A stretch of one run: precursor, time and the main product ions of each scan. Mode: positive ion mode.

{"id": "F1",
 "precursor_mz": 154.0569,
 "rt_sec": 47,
 "mz_array": [101.055,117.934,125.003,132.044,135.943,135.968,141.052,141.979,144.027,154.056],
 "intensity_array": [5,7,6,32,10,4,25,4,9,100]}

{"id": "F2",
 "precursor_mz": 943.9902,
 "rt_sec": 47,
 "mz_array": [157.080,182.083,507.999,616.713,713.068,764.826,794.782,806.242,884.589,902.012,923.849,943.989],
 "intensity_array": [12,8,8,11,9,6,6,10,8,11,4,100]}

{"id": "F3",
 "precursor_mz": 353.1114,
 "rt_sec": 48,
 "mz_array": [189.040,193.034,219.050,237.066,263.081,307.107,308.112,309.108,353.113],
 "intensity_array": [5,5,11,19,20,100,11,4,5]}

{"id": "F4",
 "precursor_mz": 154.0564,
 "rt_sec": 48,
 "mz_array": [105.037,114.027,124.999,127.009,132.047,144.014,145.050,154.056],
 "intensity_array": [15,5,12,12,27,13,15,100]}

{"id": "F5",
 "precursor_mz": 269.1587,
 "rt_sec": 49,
 "mz_array": [89.063,101.059,107.082,133.082,145.084,148.999,151.105,157.075,182.007,207.033,207.128,213.060,225.132,229.000,231.089,234.942,245.100,249.153,250.932,251.979,253.130,269.157],
 "intensity_array": [9,36,9,26,16,10,13,4,12,7,7,7,12,5,12,7,6,6,8,4,8,100]}

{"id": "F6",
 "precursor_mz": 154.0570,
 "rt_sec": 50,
 "mz_array": [96.035,127.007,132.030,134.989,135.025,135.062,136.102,137.055,142.984,154.058],
 "intensity_array": [9,7,12,12,6,6,7,6,7,100]}

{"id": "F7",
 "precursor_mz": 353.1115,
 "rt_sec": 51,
 "mz_array": [175.026,209.070,219.054,220.059,237.065,263.079,281.091,307.105,307.141,308.115,325.114,353.109],
 "intensity_array": [4,9,35,5,33,23,4,100,12,12,4,6]}

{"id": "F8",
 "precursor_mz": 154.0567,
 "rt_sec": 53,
 "mz_array": [105.041,119.031,125.051,125.962,132.044,133.977,134.057,135.944,140.040,154.056],
 "intensity_array": [12,8,8,8,11,6,8,7,8,100]}

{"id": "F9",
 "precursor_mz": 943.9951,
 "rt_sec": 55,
 "mz_array": [158.086,236.967,438.950,539.712,639.004,647.825,662.693,680.213,682.947,693.113,808.099,812.612,858.290,874.609,921.996,930.455,944.000],
 "intensity_array": [5,8,10,10,7,1,4,8,4,3,5,2,7,4,5,1,100]}

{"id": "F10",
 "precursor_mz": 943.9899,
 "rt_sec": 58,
 "mz_array": [506.896,642.902,655.908,683.242,697.754,727.849,750.861,774.154,799.866,850.951,854.680,943.997],
 "intensity_array": [5,8,7,10,4,11,5,7,5,3,2,100]}

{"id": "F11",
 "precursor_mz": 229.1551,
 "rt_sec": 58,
 "mz_array": [95.089,116.069,149.061,158.119,158.149,184.132,193.128,214.066,229.158],
 "intensity_array": [19,20,15,19,20,23,19,11,100]}

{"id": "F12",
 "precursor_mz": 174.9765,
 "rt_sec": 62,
 "mz_array": [125.007,138.964,141.050,146.994,154.061,156.966,163.036,174.974],
 "intensity_array": [10,33,20,15,13,13,3,100]}

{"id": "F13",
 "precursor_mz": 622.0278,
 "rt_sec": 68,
 "mz_array": [127.924,243.932,245.934,278.868,289.936,311.951,333.954,350.960,380.954,393.958,393.992,398.954,411.987,413.309,413.973,424.828,434.772,455.482,460.162,467.840,558.031,604.960,617.997,619.449,622.030],
 "intensity_array": [1,7,12,7,16,11,8,5,5,7,9,8,6,9,5,8,6,6,1,14,9,10,3,9,100]}

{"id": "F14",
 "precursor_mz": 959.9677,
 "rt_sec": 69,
 "mz_array": [371.014,393.032,427.003,732.766,748.021,749.793,809.782,957.984,959.957],
 "intensity_array": [13,8,17,10,19,10,5,9,100]}

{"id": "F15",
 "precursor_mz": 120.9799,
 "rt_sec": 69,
 "mz_array": [84.960,97.027,102.970,103.974,120.983],
 "intensity_array": [100,12,22,9,25]}

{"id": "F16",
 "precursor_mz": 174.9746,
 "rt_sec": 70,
 "mz_array": [105.001,116.974,132.040,146.033,154.055,156.964,157.049,158.003,158.049,159.076],
 "intensity_array": [30,22,42,20,100,81,17,67,33,28]}

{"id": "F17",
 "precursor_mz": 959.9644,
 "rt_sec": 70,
 "mz_array": [109.072,250.793,410.854,433.297,602.956,631.695,689.395,697.170,709.951,809.804,824.256,922.021,940.462,947.028,952.872,959.964],
 "intensity_array": [3,9,15,15,11,20,10,21,16,8,16,11,4,5,2,100]}

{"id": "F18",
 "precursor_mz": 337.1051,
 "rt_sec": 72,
 "mz_array": [101.060,205.011,205.098,222.946,297.095,306.882,308.914,319.091,321.100,329.200,337.106],
 "intensity_array": [21,7,50,12,22,29,20,17,5,19,100]}

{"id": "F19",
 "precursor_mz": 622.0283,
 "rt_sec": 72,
 "mz_array": [204.972,205.098,210.921,241.945,270.938,271.963,287.944,291.941,311.947,331.951,391.978,468.884,477.981,490.816,540.018,541.012,558.013,561.363,573.845,583.862,605.230,611.811,622.037],
 "intensity_array": [7,4,2,8,7,7,7,6,5,12,5,5,5,8,8,7,6,7,5,7,4,10,100]}

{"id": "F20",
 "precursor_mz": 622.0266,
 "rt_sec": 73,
 "mz_array": [268.005,289.945,290.934,309.953,315.945,373.953,386.892,387.127,413.994,419.858,447.142,475.990,477.990,495.951,517.423,522.991,540.008,562.804,622.028],
 "intensity_array": [6,6,3,8,6,5,8,6,6,10,10,8,4,2,8,9,7,9,100]}

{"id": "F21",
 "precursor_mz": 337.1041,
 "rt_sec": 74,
 "mz_array": [145.124,205.097,205.983,219.086,234.949,238.874,260.766,277.171,335.066,337.107],
 "intensity_array": [14,37,6,18,13,14,5,11,16,100]}

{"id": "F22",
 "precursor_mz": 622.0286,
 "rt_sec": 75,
 "mz_array": [180.950,225.933,247.929,287.945,298.149,329.962,333.946,336.933,344.822,352.940,371.833,378.778,391.974,408.658,414.879,435.788,455.987,476.889,483.223,487.787,497.073,510.836,519.971,539.990,559.010,564.858,574.267,622.032],
 "intensity_array": [8,7,5,8,6,10,10,10,8,12,8,8,6,8,11,7,12,7,16,4,9,6,7,4,4,8,9,100]}

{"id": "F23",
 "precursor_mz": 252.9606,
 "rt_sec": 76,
 "mz_array": [117.999,198.932,216.939,234.954,235.003,235.954,251.098,252.961],
 "intensity_array": [5,14,25,100,4,12,13,39]}

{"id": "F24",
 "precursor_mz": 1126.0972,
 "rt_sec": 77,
 "mz_array": [130.064,188.073,188.125,204.865,205.097,206.101,677.981,683.672,704.319,749.682,774.964,804.896,892.252,899.353,906.278,921.903,921.999,922.078,923.022,924.274,1026.382],
 "intensity_array": [9,45,9,5,100,14,4,4,10,9,9,10,4,8,6,9,33,6,16,6,5]}

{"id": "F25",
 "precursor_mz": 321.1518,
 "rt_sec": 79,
 "mz_array": [188.075,202.888,257.083,258.924,279.057,300.901,306.134,311.940,312.780,317.757,319.092,319.153,321.153],
 "intensity_array": [24,4,14,17,17,23,11,8,7,5,17,7,100]}

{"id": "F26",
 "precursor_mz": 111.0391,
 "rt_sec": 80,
 "mz_array": [79.016,87.000,88.019,91.985,97.027,100.032],
 "intensity_array": [100,11,33,19,89,54]}

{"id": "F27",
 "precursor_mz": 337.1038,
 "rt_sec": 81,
 "mz_array": [151.148,220.884,268.885,272.896,279.074,290.896,305.952,314.961,326.909,328.931,329.194,337.106],
 "intensity_array": [30,18,12,18,17,17,18,34,27,15,18,100]}

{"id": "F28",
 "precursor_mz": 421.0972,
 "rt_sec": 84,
 "mz_array": [197.007,241.044,249.061,307.107,307.214,308.103,309.000,309.118,310.112,329.090,333.117,357.040,375.098,394.008,421.097],
 "intensity_array": [8,9,12,100,11,10,8,9,8,30,17,10,9,10,16]}

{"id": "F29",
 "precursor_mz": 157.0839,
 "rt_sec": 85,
 "mz_array": [120.980,129.978,133.981,157.081],
 "intensity_array": [9,12,9,100]}

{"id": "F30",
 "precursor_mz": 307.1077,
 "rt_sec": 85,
 "mz_array": [100.993,111.937,219.047,233.065,234.951,240.913,245.127,261.028,275.043,279.062,282.029,285.942,290.029,290.279,290.884,305.137,305.163,307.112],
 "intensity_array": [11,5,13,12,23,10,11,12,15,12,13,18,9,16,4,10,9,100]}

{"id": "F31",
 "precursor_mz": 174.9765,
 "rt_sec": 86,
 "mz_array": [127.006,149.027,154.057,154.130,154.185,156.096,156.956,156.974,158.807,174.974],
 "intensity_array": [12,16,49,2,3,10,10,12,4,100]}

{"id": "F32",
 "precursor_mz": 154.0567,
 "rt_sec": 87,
 "mz_array": [79.012,105.020,106.991,123.039,125.000,130.020,131.972,132.042,135.944,136.076,137.013,140.047,149.985,154.057],
 "intensity_array": [2,2,6,3,4,1,1,10,2,2,2,2,1,100]}

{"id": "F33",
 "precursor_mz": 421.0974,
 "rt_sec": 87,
 "mz_array": [193.039,208.074,219.053,220.055,230.082,260.914,263.082,285.072,307.113,307.168,308.102,309.100,309.229,329.090,330.098,351.313,374.220,388.844,392.898,405.250,421.098],
 "intensity_array": [11,7,10,16,8,17,48,13,100,10,13,13,5,64,6,5,10,6,12,5,23]}

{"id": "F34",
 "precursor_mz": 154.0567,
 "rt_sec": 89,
 "mz_array": [97.010,110.029,113.988,118.998,125.005,132.043,136.954,137.011,141.049,145.015,149.023,154.057],
 "intensity_array": [1,1,2,1,3,14,2,1,2,1,1,100]}

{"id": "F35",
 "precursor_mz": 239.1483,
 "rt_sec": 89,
 "mz_array": [103.041,129.058,133.086,133.117,154.056,179.071,183.112,195.120,199.064,203.044,214.930,215.991,221.071,221.129,221.230,223.927],
 "intensity_array": [53,83,100,72,44,46,60,26,40,83,70,50,47,48,9,11]}

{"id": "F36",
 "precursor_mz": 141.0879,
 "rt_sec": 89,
 "mz_array": [86.965,96.079,122.036,123.039,139.058,141.087],
 "intensity_array": [14,24,3,23,29,100]}

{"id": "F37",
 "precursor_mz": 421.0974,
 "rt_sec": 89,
 "mz_array": [181.028,193.040,221.004,237.062,239.072,241.043,263.079,283.143,291.075,304.112,306.804,307.058,307.112,308.115,308.690,309.126,311.009,329.093,362.876,363.205,372.001,378.842,381.234,381.929,400.826],
 "intensity_array": [12,11,12,11,15,17,16,6,18,5,5,10,100,11,6,9,23,68,20,15,26,7,11,10,14]}

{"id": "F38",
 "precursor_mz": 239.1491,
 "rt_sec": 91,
 "mz_array": [118.086,133.087,151.094,221.077,222.221],
 "intensity_array": [60,100,19,45,11]}

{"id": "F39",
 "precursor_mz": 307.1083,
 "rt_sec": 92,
 "mz_array": [101.078,114.134,124.992,145.012,163.029,224.915,260.926,278.062,301.174,305.054,307.112],
 "intensity_array": [32,11,14,21,16,19,12,17,5,10,100]}

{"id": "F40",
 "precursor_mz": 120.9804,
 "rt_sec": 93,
 "mz_array": [84.960,102.971,104.017,120.979],
 "intensity_array": [100,25,19,30]}

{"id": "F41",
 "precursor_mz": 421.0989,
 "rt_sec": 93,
 "mz_array": [161.062,177.007,207.064,216.087,219.072,228.781,253.097,253.128,263.082,264.102,266.061,291.033,307.108,308.108,329.085,330.102,343.880,345.754,345.994,346.687,346.748,375.208,376.152,381.415,421.105],
 "intensity_array": [24,5,9,12,18,12,21,10,17,22,13,19,100,26,67,18,16,6,4,20,9,16,8,15,48]}

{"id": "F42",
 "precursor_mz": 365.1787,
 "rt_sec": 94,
 "mz_array": [101.059,147.077,175.072,177.101,241.075,265.072,277.089,281.338,307.143,321.234,324.729,350.385,365.178],
 "intensity_array": [4,11,7,6,9,8,10,7,6,8,10,2,100]}

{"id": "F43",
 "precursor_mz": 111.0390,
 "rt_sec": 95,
 "mz_array": [79.018,87.005,88.024,91.028,101.114],
 "intensity_array": [61,61,100,50,5]}

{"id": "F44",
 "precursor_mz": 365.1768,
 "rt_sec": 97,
 "mz_array": [82.943,151.036,205.869,219.110,301.679,303.084,305.240,316.888,316.922,326.682,326.907,348.897,355.902,363.159,365.179],
 "intensity_array": [2,3,4,3,2,2,2,4,1,2,1,2,4,4,100]}

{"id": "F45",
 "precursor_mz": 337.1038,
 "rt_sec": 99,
 "mz_array": [132.121,151.107,161.089,218.884,225.943,226.097,274.128,292.115,302.883,306.909,318.907,337.104],
 "intensity_array": [27,30,19,22,19,23,23,22,30,13,16,100]}

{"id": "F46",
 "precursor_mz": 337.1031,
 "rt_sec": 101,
 "mz_array": [113.041,141.100,230.933,235.151,236.137,292.919,313.056,335.160,335.274,337.104],
 "intensity_array": [21,21,16,17,20,16,29,15,10,100]}

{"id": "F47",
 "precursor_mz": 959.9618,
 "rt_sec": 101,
 "mz_array": [297.230,321.934,582.936,602.936,666.866,721.698,754.566,786.602,790.009,802.231,811.397,832.199,852.804,856.972,889.133,950.971,959.969],
 "intensity_array": [11,11,9,5,11,8,2,14,9,6,3,8,15,12,10,11,100]}

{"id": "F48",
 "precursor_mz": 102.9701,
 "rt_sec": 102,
 "mz_array": [84.960,88.027,90.525],
 "intensity_array": [100,54,32]}

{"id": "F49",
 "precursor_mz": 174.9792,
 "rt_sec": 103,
 "mz_array": [101.023,116.976,118.990,125.003,138.962,154.057,157.972,158.001,174.976],
 "intensity_array": [15,15,5,37,16,100,11,9,48]}

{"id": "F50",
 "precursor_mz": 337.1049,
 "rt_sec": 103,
 "mz_array": [116.069,151.095,163.030,193.071,230.949,232.914,274.888,284.874,291.073,308.116,320.069,331.949,335.167,337.105],
 "intensity_array": [22,13,20,4,15,22,10,20,24,12,18,13,78,100]}

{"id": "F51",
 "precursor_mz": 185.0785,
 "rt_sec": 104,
 "mz_array": [84.960,96.992,106.960,114.959,133.978,134.947,140.103,140.973,160.971,172.968,185.079],
 "intensity_array": [13,12,11,8,12,6,11,12,21,9,100]}

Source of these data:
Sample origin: Homo sapiens
Instrument: maXis
Method: C18 reverse phase, ESI positive, maXis
Extract: ethanol-water 1:1
Clinical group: healthy
Material: facial skin swab
Title: Shiseido skin samples
